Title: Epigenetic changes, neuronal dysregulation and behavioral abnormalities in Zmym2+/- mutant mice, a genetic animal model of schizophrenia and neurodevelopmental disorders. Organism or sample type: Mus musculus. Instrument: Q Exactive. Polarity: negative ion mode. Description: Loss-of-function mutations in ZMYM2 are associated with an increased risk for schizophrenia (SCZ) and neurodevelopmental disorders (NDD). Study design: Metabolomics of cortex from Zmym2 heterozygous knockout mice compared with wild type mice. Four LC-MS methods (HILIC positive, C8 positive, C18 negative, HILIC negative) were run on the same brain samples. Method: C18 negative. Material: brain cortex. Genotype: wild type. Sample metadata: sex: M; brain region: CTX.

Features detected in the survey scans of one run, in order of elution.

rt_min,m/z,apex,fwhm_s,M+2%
16.36,149.977,4.4e5,1,-
16.37,116.941,4.2e5,2,-
16.37,134.910,4.2e5,2,-
16.38,192.944,9.3e5,17,-
16.38,149.976,8.0e5,5,-
16.38,134.890,6.3e5,2,-
16.38,116.916,4.6e5,2,-
16.38,134.879,4.3e5,4,-
16.38,116.942,3.1e5,5,-
16.38,118.927,2.3e6,5,-
16.38,327.190,9.5e5,16,-
16.38,116.924,7.5e5,4,-
16.38,210.991,6.3e5,16,-
16.38,311.149,4.3e5,5,-
16.38,425.109,3.8e5,13,-
16.38,109.000,3.3e5,2,-
16.39,134.887,3.9e5,4,-
16.39,150.991,2.6e6,2,-
16.39,134.000,2.5e6,2,-
16.39,150.970,1.1e6,14,-
16.39,295.175,3.3e5,10,-
16.40,118.899,3.0e5,4,-
16.42,327.180,2.0e6,12,-
16.42,138.970,1.9e6,8,-
16.42,107.036,1.2e6,1,-
16.42,131.036,1.2e6,2,-
16.42,116.933,7.9e5,5,-
16.42,224.971,6.6e5,11,-
16.42,337.205,4.3e5,2,-
16.42,397.226,2.9e5,5,-
16.44,116.924,5.9e5,3,-
16.44,116.935,3.2e5,5,-
16.44,149.988,1.4e6,5,-
16.44,116.933,5.7e5,8,-
16.44,194.960,5.3e5,10,-
16.44,150.013,6.5e5,2,-
16.46,107.036,1.1e6,1,-
16.46,118.927,1.6e6,7,-
16.48,149.988,1.1e6,4,-
16.48,157.052,1.0e6,1,-
16.48,130.041,8.9e5,1,-
16.48,172.063,8.5e5,1,-
16.48,171.067,6.0e5,1,-
16.48,213.089,5.7e5,1,-
16.48,120.057,4.0e5,1,-
16.48,341.195,4.1e5,12,-
16.50,109.008,2.9e5,5,-
16.50,149.988,1.5e6,3,-
16.50,99.926,1.0e6,9,-
16.50,134.900,8.8e5,24,-
16.50,134.899,7.4e5,6,-
16.50,136.898,6.7e5,11,-
16.50,321.210,6.5e5,6,-
16.50,367.215,5.3e5,4,-
16.50,149.974,4.2e5,4,-
16.50,149.945,2.9e5,5,-
16.51,149.976,6.4e5,4,-
16.51,116.924,4.6e5,1,-
16.51,307.194,3.1e5,14,-
16.51,134.889,8.9e5,10,-
16.51,134.890,6.2e5,2,-
16.51,145.052,4.8e5,2,-
16.51,107.044,4.6e5,2,-
16.51,136.886,3.1e5,11,-
16.52,107.036,1.7e6,1,-
16.52,131.036,8.7e5,2,-
16.52,90.009,5.4e5,2,-
16.52,83.025,4.5e5,2,-
16.53,212.075,2.3e6,1,-
16.53,107.036,8.8e5,1,-
16.55,146.011,2.6e6,2,-
16.55,150.007,3.1e5,2,-
16.56,107.036,1.1e6,1,-
16.56,90.009,4.4e5,1,-
16.56,83.025,4.2e5,2,-
16.56,149.989,9.3e5,4,-
16.56,309.280,5.0e5,8,-
16.56,131.036,4.9e5,1,-
16.59,138.890,8.7e5,1,-
16.61,131.036,1.0e6,1,-
16.61,157.052,3.5e5,1,-
16.61,130.041,3.5e5,1,-
16.61,172.063,3.1e5,2,-
16.61,146.011,2.6e6,7,-
16.61,149.984,6.1e5,2,-
16.61,149.977,4.3e5,1,-
16.61,134.886,3.9e5,2,-
16.61,116.924,3.1e5,5,-
16.64,107.036,1.6e6,1,-
16.64,131.036,8.7e5,1,-
16.64,145.052,3.9e5,2,-
16.64,149.975,2.9e5,4,-
16.65,150.012,5.0e5,4,-
16.67,134.000,2.5e6,3,-
16.67,146.960,4.3e5,23,-
16.68,131.036,2.4e6,1,-
16.68,130.041,9.5e5,2,-
16.68,172.063,7.4e5,2,-
16.68,171.067,3.9e5,4,-
16.69,134.902,4.7e5,14,-
16.69,134.878,3.0e5,7,-
16.69,146.011,2.4e6,7,-
16.69,459.293,2.3e6,4,-
16.69,122.976,1.9e6,6,-
16.69,138.890,1.2e6,10,-
16.69,136.898,7.2e5,7,-
16.69,177.913,5.0e5,2,-
16.69,284.267,4.3e5,2,-
16.69,201.957,3.7e5,3,-
16.69,149.981,3.6e5,1,-
16.70,134.000,2.6e6,3,-
16.70,150.991,2.1e6,16,-
16.70,134.889,7.7e5,7,-
16.70,90.009,1.9e6,1,-
16.70,83.025,1.7e6,1,-
16.70,130.041,1.5e6,1,-
16.70,172.063,1.3e6,1,-
16.70,133.052,1.3e6,1,-
16.70,157.052,1.2e6,1,-
16.70,92.025,7.8e5,2,-
16.70,118.041,7.6e5,2,-
16.70,213.089,7.4e5,2,-
16.70,117.020,6.9e5,2,-
16.70,120.057,6.7e5,2,-
16.70,116.025,6.5e5,3,-
16.70,91.030,6.2e5,2,-
16.70,121.052,6.1e5,1,-
16.70,132.057,6.0e5,2,-
16.70,186.078,5.8e5,2,-
16.70,159.067,5.3e5,2,-
16.70,147.067,4.9e5,2,-
16.70,198.078,3.2e5,3,-
16.72,156.012,4.0e5,3,-
16.73,149.976,5.9e5,3,-
16.74,149.975,6.0e5,2,-
16.74,134.879,3.6e5,3,-
16.75,107.036,1.1e6,1,-
16.75,136.886,3.0e5,7,-
16.75,134.000,2.3e6,2,-
16.75,149.988,1.1e6,7,-
16.75,134.889,7.8e5,3,-
16.75,99.926,6.1e5,14,-
16.75,136.898,5.6e5,8,-
16.77,149.974,4.6e5,1,-
16.78,150.013,3.7e5,2,-
16.78,134.000,2.4e6,1,-
16.78,149.989,1.2e6,6,-
16.78,134.890,5.9e5,3,-
16.79,157.052,2.6e6,1,-
16.79,145.052,2.3e6,2,-
16.79,132.057,2.3e6,1,-
16.79,83.025,2.2e6,1,-
16.79,172.063,1.8e6,1,-
16.79,130.041,1.8e6,1,-
16.79,133.052,1.6e6,1,-
16.79,121.052,1.5e6,1,-
16.79,171.067,1.4e6,2,-
16.79,134.036,1.3e6,1,-
16.79,213.089,1.3e6,1,-
16.79,118.041,9.2e5,2,-
16.79,120.057,8.9e5,2,-
16.79,225.089,8.9e5,2,-
16.79,159.067,8.2e5,2,-
16.79,186.078,7.9e5,2,-
16.79,90.009,4.7e5,1,-
16.79,211.074,3.5e5,2,-
16.79,116.025,3.0e5,2,-
16.80,134.000,2.4e6,2,-
16.80,134.889,6.2e5,4,-
16.80,150.010,4.0e5,1,-
16.82,107.036,1.2e6,1,-
16.84,149.976,3.1e5,2,-
16.85,145.052,9.1e5,1,-
16.85,83.025,7.6e5,1,-
16.85,133.052,6.5e5,1,-
16.85,90.009,6.2e5,1,-
16.85,118.041,3.4e5,2,-
16.85,120.057,3.1e5,1,-
16.85,132.057,3.1e5,1,-
16.85,92.025,3.1e5,1,-
16.86,146.011,1.7e6,5,-
16.86,130.041,6.9e5,1,-
16.86,157.052,6.6e5,2,-
16.86,172.063,5.1e5,2,-
16.86,134.890,4.8e5,9,-
16.86,171.067,3.2e5,2,-
16.86,138.890,7.4e5,5,-
16.86,134.889,5.5e5,14,-
16.88,150.008,3.4e5,2,-
16.88,149.983,3.0e5,2,-
16.90,146.011,1.7e6,2,-
16.90,150.991,1.7e6,2,-
16.90,122.976,1.6e6,3,-
16.90,131.036,2.0e6,1,-
16.90,130.041,6.7e5,1,-
16.90,157.052,5.3e5,1,-
16.90,172.063,4.9e5,3,-
16.90,90.009,4.8e5,2,-
16.90,120.057,3.3e5,3,-
16.90,171.067,2.9e5,2,-
16.91,138.970,1.4e6,1,-
16.91,149.988,1.1e6,9,-
16.92,150.012,3.9e5,2,-
16.92,150.991,2.0e6,9,-
16.92,122.976,1.8e6,2,-
16.92,145.052,1.1e6,2,-
16.92,83.025,9.4e5,2,-
16.92,133.052,5.9e5,2,-
16.92,136.898,4.8e5,8,-
16.92,149.979,3.2e5,2,-
16.92,132.057,3.2e5,2,-
16.93,92.025,4.2e5,2,-
16.93,156.012,3.0e5,2,-
16.94,149.988,1.2e6,6,-
16.94,136.899,3.2e5,2,-
16.96,137.892,2.1e6,6,-
16.97,146.011,1.7e6,1,-
16.97,150.013,5.9e5,1,-
16.97,99.926,4.5e5,5,-
16.97,149.977,4.4e5,2,-
16.97,149.984,3.8e5,7,-
17.04,150.011,3.1e5,3,-
17.05,132.900,2.6e6,2,-
17.06,131.036,7.6e5,2,-
17.08,146.011,1.6e6,8,-
17.08,150.991,1.6e6,5,-
17.08,145.052,1.2e6,1,-
17.08,83.025,9.8e5,1,-
17.08,133.052,6.8e5,1,-
17.08,130.041,6.4e5,1,-
17.08,172.063,5.5e5,2,-
17.08,92.025,4.9e5,1,-
17.08,90.009,4.9e5,1,-
17.08,157.052,4.8e5,2,-
17.08,118.041,4.4e5,1,-
17.08,120.057,4.3e5,2,-
17.08,132.057,3.9e5,1,-
17.08,147.068,3.3e5,1,-
17.08,186.078,3.1e5,1,-
17.08,117.929,2.3e6,3,-
17.08,137.892,2.0e6,7,-
17.08,99.926,4.0e5,8,-
17.12,117.929,1.2e6,1,-
17.13,117.929,2.0e6,6,-
17.13,146.011,1.4e6,4,-
17.14,821.566,3.0e5,2,19
17.15,107.036,1.7e6,1,-
17.15,131.036,8.9e5,1,-
17.15,145.052,5.3e5,3,-
17.15,150.012,4.8e5,3,-
17.19,146.011,1.3e6,2,-
17.19,150.013,3.6e5,4,-
17.20,131.036,1.1e6,1,-
17.20,130.041,4.4e5,1,-
17.21,149.988,8.5e5,6,-
17.22,149.989,9.3e5,3,-
17.24,107.044,8.1e5,2,-
17.24,130.041,5.1e5,1,-
17.24,92.025,4.0e5,2,-
17.24,132.057,3.2e5,2,-
17.25,107.036,2.2e6,1,-
17.25,145.052,1.0e6,2,-
17.25,133.052,7.0e5,2,-
17.25,90.010,6.4e5,2,-
17.27,155.036,3.7e5,1,-
17.27,134.000,2.0e6,4,-
17.27,132.900,1.8e6,3,-
17.27,117.929,1.2e6,2,-
17.27,146.011,1.2e6,2,-
17.28,149.988,6.7e5,4,-
17.28,131.036,2.6e6,1,-
17.28,145.052,1.8e6,2,-
17.28,83.025,1.2e6,2,-
17.28,90.009,8.9e5,1,-
17.28,157.052,7.7e5,2,-
17.28,172.063,6.9e5,2,-
17.28,92.025,6.6e5,1,-
17.28,120.057,5.1e5,2,-
17.28,118.041,5.0e5,2,-
17.28,91.030,5.0e5,1,-
17.28,132.057,4.5e5,2,-
17.28,213.089,4.5e5,2,-
17.28,121.052,4.0e5,3,-
17.28,147.068,3.9e5,1,-
17.28,116.025,3.8e5,2,-
17.28,171.067,3.8e5,3,-
17.28,186.078,3.3e5,2,-
17.28,159.067,3.1e5,1,-
17.30,134.000,2.3e6,2,-
17.30,107.036,2.2e6,1,-
17.30,150.991,1.4e6,44,-
17.30,146.011,1.3e6,3,-
17.30,137.892,1.2e6,7,-
17.31,132.900,1.4e6,9,-
17.31,117.929,1.2e6,2,-
17.34,117.929,9.4e5,2,-
17.35,146.011,9.7e5,1,-
17.38,134.000,2.3e6,4,-
17.38,146.011,1.3e6,5,-
17.38,145.052,1.2e6,1,-
17.38,83.025,1.1e6,1,-
17.38,133.052,7.6e5,1,-
17.38,90.009,6.0e5,1,-
17.38,91.030,5.1e5,1,-
17.38,92.025,4.7e5,2,-
17.38,120.057,4.2e5,1,-
17.38,132.057,3.6e5,1,-
17.38,147.068,3.2e5,1,-
17.38,121.052,3.1e5,2,-
17.38,171.067,3.0e5,1,-
17.39,116.025,4.6e5,2,-
17.39,117.021,3.2e5,2,-
17.41,107.036,2.5e6,1,8
17.41,130.041,1.3e6,1,-
17.41,156.012,4.1e5,2,-
17.41,145.052,1.4e6,1,-
17.41,107.044,1.0e6,2,-
17.41,157.052,1.0e6,1,-
17.41,83.025,8.0e5,1,-
17.41,172.063,7.8e5,1,-
17.41,213.089,5.6e5,1,-
17.41,171.067,5.5e5,2,-
17.41,90.009,5.4e5,1,-
17.41,132.057,4.9e5,1,-
17.41,116.025,4.8e5,1,-
17.41,186.078,4.5e5,1,-
17.41,155.036,4.4e5,2,-
17.41,118.041,4.3e5,1,-
17.41,92.025,4.3e5,1,-
17.41,121.052,4.2e5,1,-
17.41,91.030,4.1e5,1,-
17.41,159.067,3.5e5,1,-
17.41,147.068,3.3e5,2,-
17.41,149.975,3.3e5,1,-
17.41,198.078,3.1e5,2,-
17.41,158.047,2.9e5,1,-
17.42,107.036,1.7e6,1,12
17.42,134.000,2.2e6,8,-
17.42,137.892,1.1e6,11,-
17.42,465.303,3.0e5,10,-
17.45,107.036,2.0e6,2,-
17.45,146.011,9.3e5,1,-
17.45,131.036,1.2e6,2,-
17.45,130.041,5.6e5,2,-
17.45,90.009,4.4e5,2,-
17.49,107.036,2.2e6,2,-
17.49,131.036,1.7e6,1,-
17.49,83.025,1.0e6,1,-
17.49,145.052,1.0e6,1,-
17.49,130.041,6.3e5,2,-
17.49,133.052,5.7e5,1,-
17.49,172.063,4.7e5,1,-
17.49,157.052,4.4e5,2,-
17.49,118.041,3.7e5,1,-
17.49,132.057,3.2e5,1,-
17.49,92.025,3.2e5,1,-
17.50,146.011,1.2e6,3,-
17.50,149.989,7.0e5,7,-
17.51,625.515,1.2e6,18,-
17.52,90.009,6.0e5,1,-
17.52,91.030,3.3e5,2,-
17.53,146.011,1.1e6,2,-
17.53,107.037,9.5e5,1,-
17.53,83.025,8.8e5,1,-
17.53,131.036,2.3e6,1,2
17.53,135.895,1.7e6,2,-
17.53,145.052,1.1e6,2,-
17.53,130.041,9.5e5,1,14
17.53,157.052,7.2e5,1,-
17.53,133.052,6.8e5,2,-
17.53,172.063,6.8e5,1,-
17.53,120.057,6.1e5,1,-
17.53,132.057,4.5e5,2,-
17.53,116.025,4.4e5,1,-
17.53,213.089,4.3e5,1,-
17.53,171.067,3.5e5,2,-
17.53,155.036,3.1e5,1,-
17.53,186.078,3.1e5,1,-
17.53,121.052,3.0e5,2,-
17.55,117.929,6.6e5,15,-
17.55,622.540,5.9e5,17,-
17.58,149.989,5.1e5,2,-
17.62,134.000,2.0e6,5,-
17.62,149.988,6.6e5,6,-
17.62,137.892,6.1e5,4,-
17.62,141.020,4.9e5,1,-
17.62,155.036,3.3e5,1,-
17.62,145.052,2.0e6,1,-
17.62,107.044,1.5e6,2,-
17.62,83.025,1.2e6,2,-
17.62,130.041,1.0e6,1,-
17.62,133.052,8.8e5,1,-
17.62,172.063,7.5e5,1,-
17.62,157.052,7.2e5,1,-
17.62,120.057,6.9e5,2,-
17.62,118.041,6.5e5,1,-
17.62,116.025,6.3e5,1,-
17.62,92.025,5.8e5,1,-
17.62,132.057,4.7e5,1,-
17.62,186.078,4.7e5,1,-
